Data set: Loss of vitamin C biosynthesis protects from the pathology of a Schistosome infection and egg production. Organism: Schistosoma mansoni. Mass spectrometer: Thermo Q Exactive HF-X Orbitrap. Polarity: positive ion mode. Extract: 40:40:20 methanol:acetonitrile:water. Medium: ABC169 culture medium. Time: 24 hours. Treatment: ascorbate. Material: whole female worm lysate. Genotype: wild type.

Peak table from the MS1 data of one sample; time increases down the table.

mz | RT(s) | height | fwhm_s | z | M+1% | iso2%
314.341 | 199 | 1.3e5 | 15 | - | - | -
77.866 | 199 | 1.2e5 | 18 | - | - | -
77.809 | 199 | 9.4e4 | 32 | - | - | -
346.330 | 200 | 1.5e6 | 14 | 1 | 24 | -
221.169 | 200 | 8.6e5 | 17 | - | - | -
91.054 | 200 | 6.1e5 | 21 | - | - | -
565.311 | 200 | 2.7e5 | 11 | 1 | 58 | -
169.133 | 200 | 2.3e5 | 17 | - | - | -
398.361 | 200 | 1.2e5 | 11 | - | - | -
136.061 | 201 | 7.7e5 | 40 | - | - | -
212.102 | 201 | 4.0e5 | 15 | - | - | -
624.317 | 201 | 2.8e5 | 13 | - | - | -
526.312 | 201 | 2.5e5 | 19 | - | - | -
354.078 | 201 | 1.7e5 | 18 | - | - | -
640.293 | 201 | 1.5e5 | 9 | - | - | -
208.169 | 201 | 1.4e5 | 10 | - | - | -
387.179 | 201 | 1.3e5 | 14 | - | - | -
188.070 | 202 | 1.3e6 | 16 | 1 | 17 | -
118.078 | 202 | 9.9e5 | 5 | - | - | -
119.083 | 202 | 7.0e5 | 9 | - | - | -
118.095 | 202 | 6.6e5 | 10 | - | - | -
602.336 | 202 | 5.7e5 | 14 | 1 | 21 | -
220.117 | 202 | 2.7e5 | 36 | - | - | -
587.353 | 202 | 2.4e5 | 10 | - | - | -
81.070 | 202 | 2.2e5 | 11 | - | - | -
97.076 | 202 | 1.8e5 | 8 | - | - | -
75.100 | 202 | 1.6e5 | 11 | - | - | -
89.079 | 202 | 1.2e5 | 8 | - | - | -
97.039 | 202 | 1.1e5 | 8 | - | - | -
147.112 | 202 | 9.7e4 | 30 | - | - | -
441.331 | 204 | 2.8e5 | 13 | - | - | -
212.237 | 204 | 2.2e5 | 8 | - | - | -
119.152 | 204 | 1.4e5 | 14 | - | - | -
82.052 | 204 | 1.2e5 | 18 | - | - | -
284.241 | 204 | 1.2e5 | 10 | - | - | -
372.099 | 204 | 9.2e4 | 14 | - | - | -
248.169 | 205 | 1.4e5 | 28 | - | - | -
858.597 | 205 | 1.1e5 | 11 | - | - | -
123.116 | 206 | 6.0e5 | 11 | - | - | -
262.179 | 206 | 3.4e5 | 17 | - | - | -
555.291 | 206 | 2.5e5 | 15 | - | - | -
258.169 | 206 | 2.2e5 | 22 | - | - | -
284.340 | 206 | 1.3e5 | 9 | - | - | -
623.315 | 207 | 8.4e5 | 14 | - | - | -
639.289 | 207 | 3.9e5 | 19 | - | - | -
226.179 | 207 | 2.4e5 | 23 | - | - | -
573.301 | 207 | 1.9e5 | 10 | - | - | -
80.049 | 207 | 1.8e5 | 6 | - | - | -
159.112 | 207 | 1.6e5 | 49 | - | - | -
458.346 | 207 | 1.0e5 | 9 | - | - | -
247.166 | 208 | 1.1e6 | 19 | - | - | -
313.273 | 208 | 1.9e5 | 13 | - | - | -
284.339 | 208 | 1.4e5 | 11 | - | - | -
212.102 | 208 | 1.1e5 | 17 | - | - | -
109.076 | 208 | 6.0e4 | 9 | - | - | -
559.322 | 210 | 2.0e5 | 17 | - | - | -
295.102 | 210 | 1.2e5 | 9 | - | - | -
298.309 | 212 | 1.9e5 | 13 | - | - | -
361.341 | 212 | 1.7e5 | 10 | - | - | -
120.092 | 212 | 1.7e5 | 8 | - | - | -
502.372 | 212 | 1.5e5 | 10 | - | - | -
527.314 | 212 | 9.3e4 | 7 | - | - | -
80.948 | 212 | 8.9e4 | 15 | - | - | -
590.425 | 212 | 7.6e4 | 7 | - | - | -
415.351 | 213 | 1.5e5 | 18 | - | - | -
397.414 | 213 | 9.1e4 | 21 | - | - | -
302.195 | 214 | 9.0e5 | 23 | 1 | 24 | -
369.122 | 214 | 7.4e4 | 10 | - | - | -
318.299 | 215 | 1.2e6 | 20 | 1 | 16 | -
104.107 | 215 | 8.2e5 | 7 | - | - | -
118.038 | 215 | 1.4e5 | 22 | - | - | -
654.329 | 216 | 1.7e5 | 10 | - | - | -
118.065 | 216 | 1.3e5 | 14 | - | - | -
118.096 | 217 | 4.4e5 | 7 | - | - | -
128.953 | 217 | 1.2e5 | 15 | - | - | -
114.073 | 217 | 9.8e4 | 18 | - | - | -
96.044 | 217 | 9.0e4 | 7 | - | - | -
100.346 | 217 | 7.0e4 | 11 | - | - | -
105.070 | 217 | 6.3e4 | 10 | - | - | -
221.084 | 218 | 1.0e5 | 46 | - | - | -
207.017 | 218 | 8.2e4 | 10 | - | - | -
112.076 | 218 | 5.9e4 | 16 | - | - | -
256.299 | 220 | 3.1e5 | 20 | - | - | -
329.148 | 220 | 1.8e5 | 14 | - | - | -
463.145 | 220 | 1.6e5 | 66 | - | - | -
248.058 | 220 | 1.3e5 | 14 | - | - | -
395.399 | 220 | 1.1e5 | 9 | - | - | -
129.102 | 220 | 8.1e4 | 10 | - | - | -
245.190 | 221 | 1.8e5 | 16 | - | - | -
359.072 | 221 | 1.6e5 | 8 | - | - | -
318.278 | 221 | 1.5e5 | 40 | - | - | -
785.584 | 221 | 1.2e5 | 8 | - | - | -
724.525 | 221 | 8.8e4 | 6 | - | - | -
858.599 | 221 | 7.3e4 | 7 | - | - | -
102.091 | 222 | 1.5e6 | 10 | - | - | -
638.305 | 222 | 2.0e5 | 23 | - | - | -
663.451 | 222 | 1.7e5 | 47 | - | - | -
136.021 | 222 | 1.6e5 | 41 | - | - | -
863.631 | 222 | 9.7e4 | 7 | - | - | -
187.126 | 223 | 1.3e5 | 53 | - | - | -
280.190 | 223 | 1.2e5 | 20 | - | - | -
401.336 | 223 | 9.8e4 | 10 | - | - | -
109.101 | 223 | 8.3e4 | 7 | - | - | -
118.063 | 224 | 1.6e6 | 13 | - | - | -
319.258 | 224 | 1.3e6 | 14 | 1 | 21 | -
246.186 | 224 | 9.3e5 | 15 | 1 | 15 | -
118.082 | 224 | 6.6e5 | 17 | - | - | -
171.112 | 224 | 3.0e5 | 5 | - | - | -
85.065 | 224 | 7.3e4 | 10 | - | - | -
89.071 | 224 | 6.8e4 | 11 | - | - | -
104.107 | 225 | 7.5e5 | 9 | - | - | -
118.096 | 225 | 4.5e5 | 15 | - | - | -
464.142 | 225 | 1.5e5 | 23 | - | - | -
172.152 | 225 | 1.2e5 | 8 | - | - | -
84.081 | 226 | 5.2e5 | 21 | - | - | -
118.425 | 226 | 2.5e5 | 6 | - | - | -
227.211 | 226 | 1.6e5 | 22 | - | - | -
97.076 | 226 | 1.4e5 | 9 | - | - | -
100.075 | 226 | 1.4e5 | 15 | - | - | -
113.107 | 226 | 1.4e5 | 10 | - | - | -
279.092 | 226 | 1.1e5 | 31 | - | - | -
419.314 | 226 | 1.1e5 | 29 | - | - | -
136.075 | 226 | 7.1e4 | 10 | - | - | -
235.171 | 226 | 6.6e4 | 15 | - | - | -
123.079 | 228 | 1.3e5 | 42 | - | - | -
111.091 | 228 | 8.6e4 | 28 | - | - | -
243.133 | 228 | 6.7e4 | 10 | - | - | -
101.071 | 229 | 3.4e5 | 8 | - | - | -
146.117 | 229 | 8.8e4 | 21 | - | - | -
235.201 | 230 | 1.2e6 | 9 | - | - | -
371.100 | 230 | 4.6e5 | 75 | - | - | -
203.177 | 230 | 1.7e5 | 13 | - | - | -
192.987 | 230 | 1.4e5 | 13 | - | - | -
391.282 | 230 | 1.1e5 | 13 | - | - | -
144.065 | 230 | 1.0e5 | 39 | - | - | -
137.046 | 230 | 1.0e5 | 24 | - | - | -
295.164 | 230 | 1.0e5 | 11 | - | - | -
177.013 | 230 | 9.6e4 | 11 | - | - | -
306.306 | 230 | 9.0e4 | 13 | - | - | -
96.922 | 231 | 8.3e4 | 7 | - | - | -
110.060 | 231 | 8.1e4 | 17 | - | - | -
88.021 | 231 | 7.7e4 | 9 | - | - | -
100.112 | 232 | 1.7e5 | 14 | - | - | -
114.055 | 232 | 1.6e5 | 41 | - | - | -
165.113 | 232 | 1.5e5 | 6 | - | - | -
687.333 | 232 | 9.0e4 | 10 | - | - | -
96.044 | 232 | 7.9e4 | 11 | - | - | -
354.283 | 232 | 6.5e4 | 7 | - | - | -
120.093 | 233 | 2.2e5 | 14 | - | - | -
208.169 | 233 | 1.4e5 | 7 | - | - | -
162.148 | 233 | 1.3e5 | 5 | - | - | -
207.017 | 233 | 8.6e4 | 13 | - | - | -
242.283 | 233 | 6.5e4 | 9 | - | - | -
118.425 | 235 | 2.4e5 | 15 | - | - | -
239.174 | 235 | 1.9e5 | 15 | - | - | -
372.099 | 235 | 1.2e5 | 47 | - | - | -
248.059 | 235 | 1.2e5 | 7 | - | - | -
263.138 | 235 | 1.1e5 | 10 | - | - | -
186.185 | 236 | 6.4e5 | 13 | 1 | 14 | -
194.119 | 236 | 2.3e5 | 7 | - | - | -
651.795 | 236 | 1.9e5 | 15 | - | - | -
355.069 | 236 | 1.7e5 | 16 | - | - | -
204.101 | 237 | 9.0e4 | 8 | - | - | -
385.152 | 237 | 8.8e4 | 20 | - | - | -
75.100 | 237 | 8.0e4 | 11 | - | - | -
172.094 | 238 | 2.3e5 | 9 | - | - | -
348.325 | 238 | 2.2e5 | 8 | - | - | -
295.102 | 238 | 1.6e5 | 10 | - | - | -
127.086 | 238 | 1.1e5 | 11 | - | - | -
203.138 | 239 | 3.8e5 | 15 | - | - | -
229.154 | 239 | 2.6e5 | 10 | - | - | -
369.383 | 239 | 2.5e5 | 11 | - | - | -
113.107 | 239 | 1.7e5 | 22 | - | - | -
132.065 | 239 | 8.1e4 | 8 | - | - | -
137.065 | 240 | 2.2e5 | 11 | - | - | -
195.087 | 240 | 1.2e5 | 25 | - | - | -
195.122 | 240 | 7.7e4 | 8 | - | - | -
118.079 | 241 | 7.7e5 | 5 | - | - | -
119.084 | 241 | 5.6e5 | 7 | - | - | -
313.142 | 241 | 2.1e5 | 37 | - | - | -
87.091 | 241 | 8.7e4 | 11 | - | - | -
225.415 | 243 | 2.8e5 | 11 | - | - | -
228.268 | 243 | 2.4e5 | 25 | - | - | -
354.284 | 243 | 1.0e5 | 7 | - | - | -
865.443 | 243 | 9.6e4 | 7 | - | - | -
86.096 | 244 | 1.8e6 | 15 | - | - | -
104.107 | 244 | 7.1e5 | 5 | - | - | -
138.091 | 244 | 6.7e5 | 8 | - | - | -
323.196 | 244 | 2.5e5 | 8 | - | - | -
135.120 | 244 | 2.1e5 | 22 | - | - | -
200.164 | 244 | 1.5e5 | 22 | - | - | -
147.112 | 244 | 1.4e5 | 14 | - | - | -
419.314 | 244 | 9.7e4 | 29 | - | - | -
377.144 | 245 | 2.7e5 | 11 | - | - | -
72.081 | 245 | 1.3e5 | 57 | - | - | -
654.331 | 245 | 1.0e5 | 9 | - | - | -
502.372 | 245 | 9.7e4 | 17 | - | - | -
233.149 | 246 | 3.4e5 | 11 | - | - | -
213.159 | 246 | 1.1e5 | 20 | - | - | -
75.100 | 246 | 9.1e4 | 7 | - | - | -
